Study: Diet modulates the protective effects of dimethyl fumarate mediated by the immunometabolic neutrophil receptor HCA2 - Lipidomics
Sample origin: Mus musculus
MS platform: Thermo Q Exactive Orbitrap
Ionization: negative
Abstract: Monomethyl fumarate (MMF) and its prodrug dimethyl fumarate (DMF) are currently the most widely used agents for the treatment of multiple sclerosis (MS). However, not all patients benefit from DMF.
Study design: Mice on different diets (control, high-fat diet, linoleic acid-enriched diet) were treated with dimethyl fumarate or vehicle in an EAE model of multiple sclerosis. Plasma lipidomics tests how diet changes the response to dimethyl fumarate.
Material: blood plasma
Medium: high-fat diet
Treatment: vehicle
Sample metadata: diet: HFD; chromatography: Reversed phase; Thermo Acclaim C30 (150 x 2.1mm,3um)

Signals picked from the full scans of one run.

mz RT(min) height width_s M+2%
1514.151 12.85 2.4e5 12 -
746.516 12.85 2.3e5 9 -
956.524 12.85 1.8e5 12 -
1583.143 12.85 1.8e5 12 -
1617.256 12.85 1.7e5 16 -
1604.220 12.85 1.4e5 12 -
1591.243 12.85 1.2e5 12 -
760.587 12.85 1.0e5 20 -
1659.228 12.85 8.3e4 13 -
894.623 12.91 6.3e5 16 -
847.626 12.91 5.1e5 19 -
1540.167 12.91 4.3e5 13 63
914.613 12.91 3.9e5 25 24
876.634 12.91 3.5e5 19 -
2475.799 12.91 3.0e5 13 109
2407.811 12.91 2.5e5 13 -
1608.154 12.91 2.5e5 13 -
1678.164 12.91 1.8e5 16 58
1486.900 12.91 1.8e5 16 -
773.534 12.91 1.6e5 13 -
917.586 12.91 1.5e5 25 -
1676.138 12.91 1.5e5 13 -
1746.153 12.91 1.5e5 22 75
1633.223 12.91 1.1e5 16 -
1685.241 12.91 1.1e5 35 -
900.689 12.91 1.1e5 16 -
840.574 12.91 1.0e5 19 -
1814.141 12.91 9.9e4 22 77
2518.785 12.91 9.0e4 13 -
1783.215 12.91 8.9e4 28 -
1773.168 12.91 8.9e4 22 -
1648.240 12.91 7.9e4 19 -
946.586 12.91 7.2e4 39 -
962.613 12.91 6.8e4 16 -
1951.121 12.91 6.1e4 19 -
822.582 12.95 6.6e5 19 38
1847.230 12.95 5.6e5 16 57
836.582 12.95 4.9e5 28 -
832.527 12.95 4.9e5 19 -
1666.323 12.95 3.8e5 16 -
832.675 12.95 3.4e5 16 -
849.596 12.95 3.2e5 22 -
869.679 12.95 3.1e5 16 -
2635.826 12.95 3.0e5 16 -
982.600 12.95 2.7e5 29 -
2498.850 12.95 2.5e5 13 -
2566.841 12.95 2.5e5 13 108
2543.784 12.95 2.3e5 13 -
870.623 12.95 2.3e5 28 -
1734.311 12.95 2.2e5 13 62
2611.767 12.95 2.0e5 13 -
2430.862 12.95 2.0e5 13 -
845.632 12.95 1.8e5 13 -
937.663 12.95 1.8e5 19 -
2704.815 12.95 1.7e5 16 -
1802.303 12.95 1.5e5 13 -
2679.753 12.95 1.4e5 13 -
1703.230 12.95 1.4e5 13 -
2771.800 12.95 1.4e5 13 -
1030.556 12.95 1.3e5 22 -
962.566 12.95 1.2e5 22 -
2682.765 12.95 1.2e5 13 -
1701.219 12.95 1.1e5 22 -
899.689 12.95 1.1e5 16 -
978.542 12.95 1.0e5 22 -
1705.196 12.95 9.1e4 16 -
1837.196 12.95 8.4e4 16 -
1842.176 12.95 8.4e4 19 -
1851.201 12.95 7.6e4 28 -
1892.162 13.02 4.5e5 22 56
1915.218 13.02 3.5e5 19 68
890.569 13.02 3.2e5 25 46
1960.150 13.02 2.6e5 22 56
1983.207 13.02 1.9e5 19 82
1770.214 13.02 1.4e5 19 -
913.621 13.02 1.4e5 16 -
2028.136 13.02 1.3e5 32 80
985.574 13.02 1.2e5 32 -
1098.541 13.02 1.2e5 22 -
1005.655 13.02 1.2e5 16 -
1906.184 13.02 1.1e5 16 -
2748.750 13.02 1.0e5 16 -
1141.628 13.02 8.7e4 13 -
1883.140 13.02 8.3e4 25 -
2816.740 13.02 7.0e4 13 -
904.571 13.02 6.0e4 49 -
1172.546 13.07 6.6e5 32 26
1127.611 13.07 5.2e5 19 24
1195.600 13.07 2.9e5 19 22
958.558 13.07 2.6e5 29 43
1026.544 13.07 2.5e5 29 -
1050.588 13.07 2.1e5 35 -
1118.575 13.07 1.9e5 28 -
1263.585 13.07 1.8e5 16 -
1094.527 13.07 1.6e5 25 -
1186.564 13.07 1.4e5 35 -
1254.553 13.07 1.3e5 32 -
2052.198 13.07 1.2e5 19 -
981.606 13.07 1.2e5 16 -
872.649 13.07 1.2e5 25 -
2096.118 13.07 1.2e5 13 72
1073.636 13.07 1.1e5 13 -
1974.169 13.07 1.0e5 16 -
1028.545 13.07 1.0e5 32 -
1049.593 13.07 9.9e4 19 -
1166.530 13.07 8.9e4 25 -
1012.609 13.07 8.7e4 19 -
2119.174 13.07 7.2e4 12 -
1148.584 13.07 6.6e4 12 -
908.641 13.12 6.2e5 19 17
1240.532 13.12 4.4e5 16 -
1308.521 13.12 2.8e5 23 23
1376.507 13.12 1.5e5 19 -
1053.559 13.12 1.3e5 35 -
1331.572 13.12 1.3e5 12 -
1162.515 13.12 1.3e5 28 46
1121.546 13.12 1.1e5 28 -
976.630 13.12 9.2e4 19 -
1444.497 13.12 9.0e4 25 -
1117.582 13.12 7.9e4 9 -
1390.531 13.12 7.6e4 22 -
922.584 13.12 7.3e4 30 -
1008.624 13.12 6.3e4 19 -
1323.545 13.12 5.5e4 22 -
826.645 13.17 4.3e5 16 -
1211.804 13.17 3.3e5 16 25
780.638 13.17 2.5e5 12 -
1165.797 13.17 1.9e5 13 -
718.541 13.17 1.3e5 16 -
856.609 13.17 1.0e5 38 -
1987.176 13.17 3.8e4 13 -
860.584 13.22 3.6e5 16 -
709.555 13.22 1.7e5 13 -
1548.879 13.22 1.4e5 13 50
928.572 13.22 8.5e4 13 -
1616.866 13.22 6.2e4 13 -
1646.232 13.22 5.9e4 13 -
786.526 13.22 5.1e4 13 -
844.551 13.28 6.7e5 16 14
866.631 13.28 6.6e5 17 -
796.551 13.28 6.5e5 16 10
754.623 13.28 6.4e5 16 -
950.614 13.28 4.6e5 17 20
912.539 13.28 3.5e5 16 17
864.537 13.28 2.9e5 16 -
980.526 13.28 2.9e5 16 15
932.526 13.28 2.6e5 13 -
777.474 13.28 2.0e5 10 -
767.445 13.28 1.9e5 10 -
1048.515 13.28 1.5e5 16 -
822.611 13.28 1.4e5 14 -
1000.512 13.28 1.3e5 16 -
819.620 13.28 1.2e5 16 -
1154.578 13.28 1.0e5 19 -
1116.503 13.28 1.0e5 16 -
1068.500 13.28 9.7e4 16 -
868.612 13.28 9.3e4 19 -
934.618 13.28 8.1e4 17 -
1184.489 13.28 7.7e4 13 -
911.654 13.28 7.4e4 16 -
1618.263 13.28 6.7e4 13 -
1753.230 13.28 6.7e4 13 -
979.642 13.28 5.8e4 14 -
1821.218 13.28 5.2e4 13 -
1252.473 13.28 4.6e4 13 -
1033.611 13.33 5.2e5 17 16
1101.598 13.33 3.7e5 17 17
1169.586 13.33 2.6e5 17 -
1018.603 13.33 2.2e5 17 -
1237.573 13.33 1.9e5 19 -
1086.589 13.33 1.6e5 17 29
1305.561 13.33 1.2e5 19 -
887.605 13.33 7.9e4 13 -
1373.550 13.33 7.5e4 16 -
955.592 13.33 6.9e4 14 -
1047.628 13.33 6.5e4 14 -
1002.606 13.33 6.5e4 19 -
843.665 13.33 6.5e4 13 -
1091.569 13.33 6.3e4 11 -
1441.539 13.33 6.3e4 14 -
1222.563 13.33 6.2e4 16 -
1023.582 13.33 5.9e4 19 -
881.681 13.33 5.9e4 16 -
1251.589 13.33 5.8e4 9 -
1290.551 13.33 5.4e4 16 -
792.598 13.33 5.4e4 13 -
1183.602 13.33 4.9e4 14 -
1509.526 13.33 3.9e4 16 -
812.547 13.39 6.6e5 13 11
880.534 13.39 3.4e5 13 14
948.522 13.39 2.6e5 13 19
1016.510 13.39 2.0e5 10 -
1084.497 13.39 1.2e5 10 -
1152.485 13.39 1.1e5 10 -
1220.472 13.39 6.5e4 10 -
635.507 13.39 5.1e4 16 -
1358.539 13.39 4.1e4 16 -
955.635 13.39 3.8e4 10 -
739.576 13.39 3.7e4 10 -
824.621 13.43 1.3e5 28 -
688.592 13.43 6.4e4 12 -
886.648 13.43 6.1e4 28 -
1468.895 13.46 4.6e5 14 37
838.601 13.46 4.2e5 16 -
722.517 13.46 2.8e5 13 10
940.685 13.46 2.0e5 11 18
1456.894 13.46 1.9e5 14 37
906.589 13.46 1.1e5 13 -
934.661 13.46 9.9e4 16 -
790.579 13.46 8.3e4 11 -
1536.883 13.46 7.1e4 11 50
1008.673 13.46 6.9e4 8 -
974.577 13.46 6.5e4 13 -
1100.840 13.46 5.1e4 8 -
1042.566 13.46 4.8e4 11 -
1004.623 13.46 4.0e4 14 -
962.657 13.46 3.7e4 16 -
842.633 13.50 6.1e5 15 26
869.651 13.50 4.1e5 15 12
920.649 13.50 3.7e5 13 19
868.648 13.50 3.0e5 22 -
1381.863 13.50 1.5e5 13 36
1494.911 13.50 1.5e5 14 37
896.688 13.50 1.1e5 13 -
988.637 13.50 9.6e4 10 -
1449.852 13.50 8.0e4 10 37
786.570 13.57 1.5e5 16 -
529.465 13.57 1.4e5 12 -
894.666 13.57 1.2e5 20 -
966.701 13.57 5.0e4 12 -
916.652 13.57 4.9e4 17 -
936.636 13.57 4.4e4 18 -
612.560 13.57 4.3e4 11 -
525.434 13.57 4.2e4 18 -
764.564 13.64 2.8e5 12 17
916.589 13.64 6.3e4 13 -
1034.739 13.64 6.2e4 11 -
832.553 13.64 5.5e4 10 -
1212.582 13.64 5.1e4 21 -
1215.555 13.64 3.8e4 17 -
994.603 13.67 6.9e5 17 18
1062.591 13.67 5.2e5 17 17
862.601 13.67 4.6e5 19 -
609.561 13.67 4.3e5 14 8
798.606 13.67 4.3e5 19 12
1130.578 13.67 3.9e5 17 18
1198.566 13.67 2.8e5 17 20
563.555 13.67 2.6e5 12 8
1266.552 13.67 2.1e5 17 21
1334.539 13.67 1.6e5 17 22
626.551 13.67 1.5e5 12 -
599.532 13.67 1.1e5 12 31
1402.527 13.67 1.0e5 17 26
930.589 13.67 9.4e4 17 -
1470.515 13.67 8.3e4 17 -
1052.563 13.67 7.5e4 17 -
984.575 13.67 6.6e4 17 -
1120.549 13.67 6.6e4 17 -
998.577 13.67 6.5e4 17 -
1256.522 13.67 5.6e4 17 -
1188.535 13.67 5.5e4 17 -
1538.502 13.67 5.5e4 13 -
848.600 13.67 5.4e4 17 -
1280.568 13.67 5.1e4 17 -
1008.620 13.67 4.8e4 17 -
1079.581 13.67 4.7e4 17 -
1348.557 13.67 4.6e4 13 -
1147.567 13.67 4.4e4 17 -
1066.566 13.67 4.1e4 11 -
875.620 13.67 3.8e4 17 -
805.649 13.67 3.8e4 19 -
1283.540 13.67 3.7e4 11 -
794.575 13.71 1.3e5 15 20
1076.607 13.71 6.1e4 14 -
888.627 13.71 4.4e4 15 -
1324.510 13.71 4.2e4 13 -
982.544 13.74 1.6e5 13 -
1050.531 13.74 1.1e5 13 -
915.559 13.74 9.5e4 13 -
896.642 13.74 8.8e4 19 -
1118.518 13.74 7.6e4 13 -
1186.506 13.74 5.0e4 10 -
875.690 13.76 3.5e5 15 16
904.573 13.76 2.0e5 17 -
890.633 13.76 1.9e5 19 -
972.561 13.76 1.1e5 17 -
943.677 13.76 8.4e4 17 -
1040.549 13.76 7.9e4 17 -
1355.846 13.76 7.3e4 13 35
1108.537 13.76 5.7e4 15 -
1011.667 13.76 5.2e4 15 -
1320.585 13.76 3.7e4 20 -
826.646 13.81 6.0e5 15 14
817.619 13.81 6.9e4 13 -
686.429 13.81 5.4e4 24 -
500.787 13.81 4.7e4 24 -
911.653 13.85 6.3e5 18 16
979.640 13.85 3.4e5 20 19
780.640 13.85 3.3e5 12 14
1047.628 13.85 2.3e5 20 20
754.580 13.85 1.7e5 14 20
498.786 13.85 1.3e5 18 -
512.802 13.85 1.2e5 18 -
1646.980 13.85 6.6e4 12 64
469.783 13.85 6.3e4 30 -
366.870 13.85 5.2e4 22 -
1510.903 13.85 5.2e4 12 -
514.802 13.85 4.7e4 26 -
1387.874 13.85 4.5e4 14 -
1522.811 13.85 4.4e4 10 -
526.818 13.85 4.3e4 21 -
658.397 13.85 4.0e4 28 -
888.683 13.89 6.6e5 12 15
1604.869 13.89 4.9e5 15 42
783.642 13.89 3.8e5 18 17
1008.726 13.89 2.4e5 15 23
1672.859 13.89 2.2e5 15 42
956.671 13.89 1.9e5 12 16
1115.616 13.89 1.6e5 20 21
962.720 13.89 1.3e5 10 -
1183.603 13.89 1.2e5 20 -
1469.396 13.89 9.6e4 8 -
892.622 13.89 9.5e4 8 97
1251.590 13.89 8.7e4 20 -
352.855 13.89 8.4e4 24 -
1740.847 13.89 8.3e4 15 56
483.799 13.89 7.5e4 24 -
926.919 13.89 6.8e4 12 -
1503.390 13.89 6.6e4 8 -
1076.713 13.89 6.6e4 12 -
993.656 13.89 6.4e4 19 -
1024.660 13.89 5.7e4 12 -
762.569 13.89 5.6e4 14 -
892.925 13.89 5.4e4 12 -
1537.384 13.89 5.4e4 10 -
1571.375 13.89 5.3e4 8 -
1550.895 13.89 5.3e4 15 -
673.577 13.89 4.9e4 10 -
1808.840 13.89 4.4e4 10 -
1618.890 13.89 4.3e4 15 -
465.789 13.89 3.7e4 18 -
857.680 13.92 3.2e5 29 10
610.581 13.92 3.1e5 12 -
656.587 13.92 1.7e5 12 -
878.654 13.92 1.7e5 12 43
905.673 13.92 8.7e4 10 -
925.668 13.92 7.8e4 30 -
736.569 13.92 6.4e4 12 -
646.558 13.92 6.0e4 12 -
994.906 13.92 4.8e4 12 -
1387.567 13.92 4.7e4 22 -
916.685 13.92 4.7e4 12 -
960.913 13.92 4.4e4 12 -
1452.901 13.95 1.1e5 14 37
698.517 13.95 7.4e4 12 -
1219.810 13.95 4.2e4 11 -
849.675 14.01 3.5e5 15 15
828.598 14.01 2.5e5 13 -
788.585 14.01 1.8e5 15 -
917.661 14.01 7.6e4 15 -
789.652 14.01 4.9e4 15 -
846.568 14.04 4.5e5 15 14
1500.921 14.04 2.6e5 13 43
914.556 14.04 2.5e5 13 19
820.613 14.04 2.1e5 21 21
982.544 14.04 2.0e5 15 -
770.575 14.04 1.8e5 13 -
1050.532 14.04 1.6e5 13 20
918.665 14.04 9.9e4 19 -
1118.518 14.04 9.7e4 15 -
873.677 14.04 9.5e4 18 -
1186.506 14.04 6.9e4 11 29
896.586 14.04 6.2e4 11 -
740.564 14.04 5.8e4 13 -
1568.907 14.04 4.4e4 9 -
864.617 14.08 1.4e5 16 -
752.564 14.08 6.6e4 14 -
1004.624 14.08 5.4e4 23 -
834.568 14.08 5.1e4 12 -
1265.816 14.08 4.9e4 14 -
1254.492 14.08 4.9e4 13 -
985.650 14.08 4.8e4 16 -
868.649 14.10 5.3e5 21 14
862.669 14.10 4.4e5 12 14
766.580 14.10 2.6e5 12 15
930.656 14.10 1.7e5 12 14
852.638 14.10 1.4e5 12 46
1089.601 14.10 1.2e5 19 -
936.636 14.10 9.0e4 19 -
998.645 14.10 5.1e4 12 -
808.626 14.10 4.2e4 23 -
885.638 14.13 3.5e5 19 13
757.626 14.13 2.4e5 19 13
953.625 14.13 1.9e5 19 19
1021.613 14.13 1.5e5 19 16
1157.589 14.13 9.6e4 19 -
662.613 14.13 9.5e4 14 -
1225.576 14.13 6.8e4 22 -
708.619 14.13 6.3e4 12 -
1293.564 14.13 4.9e4 22 -
